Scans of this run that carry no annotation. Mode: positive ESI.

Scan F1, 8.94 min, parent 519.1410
mz,intensity
519.1374,712
503.1075,496
415.0362,326
344.9789,59
341.0177,145
326.9670,215
299.0616,345
281.0512,999
265.0193,81
221.0832,73
207.0340,51
149.0446,125
147.0656,146
73.0474,38

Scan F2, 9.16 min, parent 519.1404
mz,intensity
519.1364,543
503.1083,488
415.0373,320
344.9770,56
341.0178,189
326.9658,189
299.0617,317
281.0511,999
248.9883,36
223.0643,43
221.0856,90
149.0452,75
147.0648,160
73.0485,55

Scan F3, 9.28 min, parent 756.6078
mz,intensity
756.6086,999
714.5994,17
696.5867,394
416.3099,15
397.2925,20
355.2523,90
337.2414,209

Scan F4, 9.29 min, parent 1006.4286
mz,intensity
1006.4311,999
946.5685,52
696.5919,46
680.6179,36
678.6205,48
678.1158,446
677.6127,970
355.2487,37
337.2435,50

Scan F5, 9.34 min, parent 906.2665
mz,intensity
906.2608,999
889.2338,13
651.1455,7
503.1080,18
429.0892,210
415.0373,14
359.0285,14
355.0698,146
341.0182,45
299.0616,12
295.1029,15
281.0510,38
221.0839,35
207.0321,8

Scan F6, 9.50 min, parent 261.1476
mz,intensity
219.0935,61
201.0629,88
200.0632,131
160.0374,125
159.0329,416
158.9969,52
146.0989,100
141.0054,122
140.9557,220
140.0033,96
117.9955,67
116.9863,67
99.9790,216
98.9756,999

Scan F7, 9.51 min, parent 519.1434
mz,intensity
519.1393,620
503.1075,437
429.0819,49
415.0346,358
359.0309,66
341.0212,146
326.9676,157
299.0620,330
281.0507,999
265.0172,56
223.0649,88
221.0809,97
149.0475,77
147.0657,99

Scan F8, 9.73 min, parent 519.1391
mz,intensity
519.1380,706
503.1086,397
429.0894,64
417.3186,81
415.0369,457
344.9776,55
341.0166,174
326.9692,245
299.0616,334
281.0504,999
223.0649,53
149.0461,70
147.0665,122
73.0485,49

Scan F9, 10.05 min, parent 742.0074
mz,intensity
742.0095,999
723.7016,11
659.9329,161
577.8521,294
576.8414,9

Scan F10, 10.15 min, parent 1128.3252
mz,intensity
1128.3171,999
1111.2908,31
651.1457,7
577.1274,12
503.1081,48
429.0887,124
415.0365,11
369.1232,11
355.0697,102
341.0164,17
299.0614,13
295.1033,14
281.0507,32
221.0838,25

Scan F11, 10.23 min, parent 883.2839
mz,intensity
883.2781,999
865.7521,27
823.4610,12
613.8893,15
612.8855,69
611.8774,108
610.8699,119
609.8685,10
581.8320,65
580.8300,147
579.8217,208
578.8196,230
577.8318,11
575.4962,9

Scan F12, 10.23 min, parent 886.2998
mz,intensity
886.2969,999
614.9007,34
613.8915,272
612.8847,25
582.8370,38
581.8353,573
580.8267,49

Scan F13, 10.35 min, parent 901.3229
mz,intensity
901.3206,999
613.8942,126
612.8864,225
611.8806,16
598.8661,19
597.8634,245
596.8579,399
595.8517,22

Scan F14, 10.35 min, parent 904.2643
mz,intensity
904.2624,999
887.5202,6
819.4572,6
616.8197,6
615.9012,66
615.8188,7
614.8911,36
613.8943,15
611.8738,11
599.8717,115
598.8711,75
597.8651,30
596.8539,12
595.8568,7

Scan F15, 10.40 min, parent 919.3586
mz,intensity
919.3530,999
615.9007,92
614.8963,740
613.8928,526
612.8882,59

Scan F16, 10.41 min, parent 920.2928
mz,intensity
920.3006,999
917.3598,17
616.9023,25
615.9002,487
614.8975,438
613.8940,185
612.8870,15

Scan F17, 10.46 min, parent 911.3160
mz,intensity
911.3115,999
613.8937,19
612.8862,49
611.8803,90
610.8743,136
609.8672,173
608.8621,235
607.8566,234
606.8496,201
605.8417,15

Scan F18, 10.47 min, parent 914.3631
mz,intensity
613.8918,166
612.8867,422
611.8803,776
610.8745,999
609.8683,872
608.8614,83

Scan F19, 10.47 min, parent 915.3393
mz,intensity
915.3336,999
614.8961,13
613.8918,100
612.8862,273
611.8803,442
610.8741,419
609.8669,42

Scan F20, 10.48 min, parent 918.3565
mz,intensity
918.3506,999
614.8972,148
613.8925,874
612.8863,142

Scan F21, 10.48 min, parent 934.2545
mz,intensity
934.2529,999
918.3663,19
918.2827,128
629.9189,94
614.8977,83
613.8928,581
612.8901,96

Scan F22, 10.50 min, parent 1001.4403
mz,intensity
1001.4374,999
941.5334,145
924.5312,128
919.2789,627
916.2653,106
613.8855,52
612.8945,39
102.1271,72
100.1145,70

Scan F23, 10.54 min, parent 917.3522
mz,intensity
917.3478,999
614.8958,30
613.8929,347
612.8869,619
611.8798,51

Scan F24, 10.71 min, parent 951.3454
mz,intensity
951.3419,999
907.7789,22
647.9551,26
646.9526,537
645.9456,187
644.9256,50
615.9039,19
614.8952,239
613.8937,111

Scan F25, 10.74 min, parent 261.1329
mz,intensity
261.1309,999
242.9713,29
201.0091,17
200.9254,21
160.0347,63
159.9993,19
159.0330,47
158.0148,20
141.0051,39
140.9814,19
140.0012,63
116.9851,18
99.9794,53
98.9756,197

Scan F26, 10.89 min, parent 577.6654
mz,intensity
356.0714,999
265.2503,862

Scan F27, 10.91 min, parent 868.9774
mz,intensity
581.5425,999
580.5400,948
579.5366,343

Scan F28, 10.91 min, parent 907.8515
mz,intensity
907.8442,999
904.9146,6
887.7371,34
636.5974,11
636.4888,8
625.5148,5
431.0895,9
429.0899,7
59.0620,107

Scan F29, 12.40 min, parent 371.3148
mz,intensity
371.3135,207
355.0696,999
285.0094,260
281.0510,139
268.9786,109
266.9987,692
259.1897,72
250.9664,120
241.1778,57
147.0640,100
129.0543,276
111.0438,73
101.0599,54
73.0478,170

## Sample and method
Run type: standard
Material: lipid standards
Data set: Metabolomics Workbench ST000686 - GNPS - Lipodomics and Gestational bisphenol A (BPA) exposure
Keywords: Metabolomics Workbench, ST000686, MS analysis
